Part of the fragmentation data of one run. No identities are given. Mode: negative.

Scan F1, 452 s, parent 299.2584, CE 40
|m/z|intensity|
|:-:|:-:|
|121.008|100.00|
|133.021|10.44|
|144.988|54.69|
|205.209|36.62|
|208.127|16.47|
|212.018|34.81|
|218.146|8.95|
|256.924|16.76|
|259.914|9.00|
|271.102|10.44|

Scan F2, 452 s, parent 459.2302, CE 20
|m/z|intensity|
|:-:|:-:|
|208.012|12.54|
|234.009|13.32|
|256.006|20.87|
|291.005|13.09|
|371.990|13.15|
|413.236|14.28|
|427.138|22.73|
|439.033|14.78|
|441.036|12.55|
|459.228|100.00|

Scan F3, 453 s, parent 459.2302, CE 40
|m/z|intensity|
|:-:|:-:|
|100.968|31.62|
|145.043|35.84|
|162.891|48.14|
|191.105|100.00|
|207.002|34.77|
|231.027|39.67|
|253.062|45.85|
|257.010|30.52|
|308.990|29.42|
|443.195|43.31|

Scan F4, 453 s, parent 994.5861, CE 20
|m/z|intensity|
|:-:|:-:|
|165.054|66.50|
|167.000|51.37|
|287.224|60.64|
|328.982|57.28|
|417.053|71.53|
|420.116|49.83|
|446.982|63.13|
|466.329|60.30|
|491.990|56.05|
|930.939|100.00|

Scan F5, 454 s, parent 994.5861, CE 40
|m/z|intensity|
|:-:|:-:|
|155.068|51.51|
|263.005|61.08|
|265.148|39.50|
|325.184|42.50|
|377.308|39.45|
|411.020|44.31|
|472.382|62.16|
|606.018|58.69|
|930.943|100.00|
|958.793|45.83|

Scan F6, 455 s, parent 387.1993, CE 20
|m/z|intensity|
|:-:|:-:|
|142.089|35.50|
|182.985|100.00|
|210.991|86.08|
|220.986|77.29|
|237.224|28.69|
|243.003|93.75|
|265.006|72.80|
|278.980|66.65|
|283.224|78.08|
|304.034|44.36|

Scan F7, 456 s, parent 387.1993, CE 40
|m/z|intensity|
|:-:|:-:|
|120.991|26.81|
|139.003|100.00|
|142.991|72.31|
|144.982|36.84|
|165.012|50.34|
|192.880|17.16|
|207.982|14.45|
|212.011|14.84|
|216.988|60.69|
|222.997|20.19|

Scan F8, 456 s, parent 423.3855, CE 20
|m/z|intensity|
|:-:|:-:|
|116.994|14.20|
|258.980|9.30|
|260.011|14.36|
|277.056|16.36|
|278.003|7.41|
|279.988|11.87|
|287.028|7.10|
|367.316|7.78|
|404.972|8.55|
|423.385|100.00|

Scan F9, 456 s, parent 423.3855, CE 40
|m/z|intensity|
|:-:|:-:|
|127.000|48.73|
|180.999|33.20|
|197.022|45.14|
|209.212|75.10|
|211.845|16.08|
|214.016|39.72|
|225.186|25.59|
|257.998|60.21|
|263.170|100.00|
|286.979|18.05|

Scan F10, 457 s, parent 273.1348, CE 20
|m/z|intensity|
|:-:|:-:|
|101.058|92.48|
|125.099|41.87|
|154.993|82.03|
|161.004|90.14|
|172.949|51.86|
|184.983|77.83|
|185.123|49.95|
|187.012|56.49|
|189.984|100.00|
|202.994|76.81|

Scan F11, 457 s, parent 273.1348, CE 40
|m/z|intensity|
|:-:|:-:|
|107.051|5.67|
|115.122|6.68|
|116.996|76.12|
|140.094|8.34|
|140.993|100.00|
|188.233|5.00|
|227.277|5.48|
|235.949|5.46|
|251.233|5.42|
|266.287|5.01|

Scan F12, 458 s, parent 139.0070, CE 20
|m/z|intensity|
|:-:|:-:|
|103.958|100.00|
|126.073|37.28|
|128.056|26.32|
|129.050|26.32|
|129.932|63.13|
|135.956|26.32|

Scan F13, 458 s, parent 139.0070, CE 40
|m/z|intensity|
|:-:|:-:|
|103.866|26.34|
|108.930|57.76|
|121.065|100.00|
|124.854|47.44|
|127.883|63.18|
|130.883|29.54|
|134.921|31.79|

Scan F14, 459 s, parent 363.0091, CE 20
|m/z|intensity|
|:-:|:-:|
|112.984|37.50|
|140.135|100.00|
|169.007|61.96|
|187.038|96.53|
|195.069|48.36|
|207.005|91.11|
|235.177|12.40|
|297.240|17.05|
|298.988|26.20|
|322.974|54.88|

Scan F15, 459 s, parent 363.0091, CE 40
|m/z|intensity|
|:-:|:-:|
|116.992|100.00|
|123.008|69.29|
|138.999|71.63|
|140.994|50.54|
|152.996|39.48|
|159.163|58.15|
|182.990|29.08|
|216.128|10.02|
|262.990|37.77|
|330.035|8.97|

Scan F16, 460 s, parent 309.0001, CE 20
|m/z|intensity|
|:-:|:-:|
|173.001|16.56|
|182.988|50.44|
|204.990|16.87|
|228.995|33.69|
|243.089|44.19|
|249.018|25.12|
|268.995|49.44|
|279.154|10.60|
|281.997|100.00|
|290.808|11.32|

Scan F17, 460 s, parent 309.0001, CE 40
|m/z|intensity|
|:-:|:-:|
|114.054|10.67|
|118.974|12.16|
|150.944|11.20|
|156.987|100.00|
|227.743|12.94|
|232.830|9.59|
|245.084|12.94|
|268.954|10.42|
|278.694|22.61|
|300.107|13.10|

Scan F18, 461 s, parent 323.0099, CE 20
|m/z|intensity|
|:-:|:-:|
|153.093|100.00|
|158.103|25.29|
|168.990|60.06|
|173.016|33.62|
|179.032|31.15|
|186.017|63.72|
|195.004|34.30|
|264.972|15.36|
|286.955|16.13|
|306.890|13.43|

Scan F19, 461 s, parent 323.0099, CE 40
|m/z|intensity|
|:-:|:-:|
|127.836|41.53|
|143.013|20.75|
|164.989|70.26|
|178.996|100.00|
|202.939|10.50|
|208.855|11.98|
|213.123|13.66|
|224.878|11.23|
|277.019|12.77|
|301.162|11.23|

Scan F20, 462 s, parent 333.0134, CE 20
|m/z|intensity|
|:-:|:-:|
|137.013|77.48|
|183.023|38.45|
|188.986|42.68|
|229.171|29.15|
|233.008|95.79|
|253.780|32.21|
|259.035|14.39|
|275.159|26.99|
|292.997|100.00|
|312.962|91.58|

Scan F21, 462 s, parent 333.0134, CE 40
|m/z|intensity|
|:-:|:-:|
|105.892|16.77|
|128.991|40.94|
|140.996|59.28|
|164.015|11.25|
|166.989|24.00|
|182.990|19.79|
|190.993|100.00|
|216.987|46.36|
|228.992|20.26|
|264.990|45.26|

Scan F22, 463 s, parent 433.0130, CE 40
|m/z|intensity|
|:-:|:-:|
|116.994|38.04|
|126.847|30.22|
|221.012|33.89|
|240.987|100.00|
|254.992|25.90|
|290.987|54.59|
|312.989|55.86|
|337.249|52.20|
|385.127|15.03|
|428.770|15.01|

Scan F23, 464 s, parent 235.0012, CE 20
|m/z|intensity|
|:-:|:-:|
|106.957|8.12|
|108.989|79.00|
|125.917|9.03|
|128.993|37.67|
|150.886|7.23|
|155.929|6.45|
|159.067|59.38|
|166.992|100.00|
|178.090|17.07|
|195.179|11.29|

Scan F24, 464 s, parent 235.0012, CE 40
|m/z|intensity|
|:-:|:-:|
|117.051|25.02|
|121.942|100.00|
|131.909|22.89|
|149.821|26.83|
|155.027|37.70|
|162.118|24.22|
|171.945|22.89|
|190.045|57.67|
|203.053|35.52|
|212.915|24.52|

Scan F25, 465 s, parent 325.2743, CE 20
|m/z|intensity|
|:-:|:-:|
|180.987|71.24|
|181.065|6.98|
|184.017|65.49|
|200.997|100.00|
|218.986|83.29|
|238.993|74.31|
|251.138|6.92|
|264.944|10.75|
|294.944|11.03|
|307.226|47.19|

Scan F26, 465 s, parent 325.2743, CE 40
|m/z|intensity|
|:-:|:-:|
|119.050|100.00|
|140.984|56.64|
|154.992|47.46|
|160.966|14.47|
|176.993|47.19|
|181.007|60.64|
|183.013|77.15|
|183.236|20.98|
|187.014|9.36|
|211.022|85.94|

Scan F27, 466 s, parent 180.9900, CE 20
|m/z|intensity|
|:-:|:-:|
|107.033|2.88|
|112.858|3.55|
|116.997|100.00|
|117.028|4.45|
|132.037|2.84|
|152.007|6.70|
|157.090|6.69|
|159.022|2.88|
|162.935|3.55|
|172.063|3.55|

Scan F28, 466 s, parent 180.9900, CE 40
|m/z|intensity|
|:-:|:-:|
|100.866|22.34|
|105.853|17.53|
|126.890|39.84|
|141.881|17.57|
|154.979|28.69|
|157.932|54.35|
|159.944|27.12|
|161.191|19.12|
|162.146|16.04|
|176.879|100.00|

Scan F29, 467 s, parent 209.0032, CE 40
|m/z|intensity|
|:-:|:-:|
|103.969|39.04|
|117.104|55.47|
|118.860|38.82|
|123.027|77.64|
|124.962|38.87|
|139.971|100.00|
|168.970|51.27|
|183.109|41.94|
|192.777|44.56|
|199.767|83.25|

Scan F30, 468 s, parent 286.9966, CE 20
|m/z|intensity|
|:-:|:-:|
|116.992|7.51|
|129.987|80.08|
|148.178|7.32|
|155.174|10.83|
|163.819|7.31|
|207.098|88.09|
|240.237|59.91|
|246.998|100.00|
|249.132|8.29|
|277.865|8.34|

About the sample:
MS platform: Agilent 6560 Ion Mobility
Preparation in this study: Cell lysis, methanol protein precipitation, MTBE liquid-liquid extraction with SPLASH LIPIDOMIX; hydrophobic phase analysed by reversed-phase LC-MS (Hypersil GOLD aQ) on Agilent 6560 ion mobility, negative mode.
Method: negative mode, DDA, reversed phase lipidomics
Run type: pooled QC
Run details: chromatography: Reversed phase; Thermo Hypersil GOLD aQ (100 x 2.1mm,1.9um); material: Kidney
Title: Hypertonic stress promotes intracellular lipid accumulation via glutamine anaplerosis
